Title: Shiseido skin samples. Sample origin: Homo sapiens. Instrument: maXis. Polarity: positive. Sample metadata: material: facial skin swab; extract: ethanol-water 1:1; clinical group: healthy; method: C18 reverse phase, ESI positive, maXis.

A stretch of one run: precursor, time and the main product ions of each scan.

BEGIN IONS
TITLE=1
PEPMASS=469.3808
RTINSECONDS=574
469.3819 999
247.1878 246
253.8769 222
245.0466 157
222.9040 146
234.9823 144
356.8368 142
262.8704 131
304.9823 126
287.1676 113
END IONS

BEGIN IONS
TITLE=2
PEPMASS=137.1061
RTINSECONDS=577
137.1118 999
136.0728 331
136.0910 293
136.1172 174
END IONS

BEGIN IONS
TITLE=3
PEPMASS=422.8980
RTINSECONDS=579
308.9024 999
222.9066 790
240.9219 616
216.9253 283
310.1312 269
230.9863 255
302.8978 243
289.1689 229
158.9626 226
218.9468 218
END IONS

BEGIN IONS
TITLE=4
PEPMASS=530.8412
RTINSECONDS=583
226.9553 999
292.1277 655
399.7960 526
384.8246 452
280.9059 425
482.7432 419
490.9497 398
513.9901 398
233.0509 385
330.2417 351
END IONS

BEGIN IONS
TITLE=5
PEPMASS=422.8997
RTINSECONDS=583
240.9168 999
222.9103 679
376.8906 546
166.9957 322
227.0924 285
308.8994 276
376.9252 270
242.9212 241
421.2031 229
377.8866 218
END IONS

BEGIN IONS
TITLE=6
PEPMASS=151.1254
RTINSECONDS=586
110.0675 999
125.0719 682
END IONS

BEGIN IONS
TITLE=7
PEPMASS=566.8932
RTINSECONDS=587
566.9003 999
226.9546 778
285.2743 471
85.0950 316
294.9420 285
208.1219 264
296.2406 264
278.9085 252
390.8726 231
362.9218 225
END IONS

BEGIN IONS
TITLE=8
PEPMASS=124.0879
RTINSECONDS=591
124.0871 999
81.0687 10
END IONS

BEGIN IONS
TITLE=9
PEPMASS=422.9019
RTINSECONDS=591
240.9200 999
308.9081 232
222.9066 173
358.8500 157
241.9129 146
245.8890 144
360.8282 111
262.8938 105
226.9486 98
218.9245 96
END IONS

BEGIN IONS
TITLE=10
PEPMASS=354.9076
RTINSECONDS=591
240.9209 999
242.9179 278
158.9651 237
218.9280 225
279.0988 225
237.0709 218
285.0638 211
216.9208 195
241.9198 177
337.1298 172
END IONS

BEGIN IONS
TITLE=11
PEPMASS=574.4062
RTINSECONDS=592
574.4056 999
461.8167 233
348.9057 203
404.2267 169
360.8485 167
569.2922 160
113.1303 155
242.9128 155
283.1715 155
444.7815 151
END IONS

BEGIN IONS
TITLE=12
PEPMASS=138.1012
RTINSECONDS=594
138.0977 999
135.9720 264
END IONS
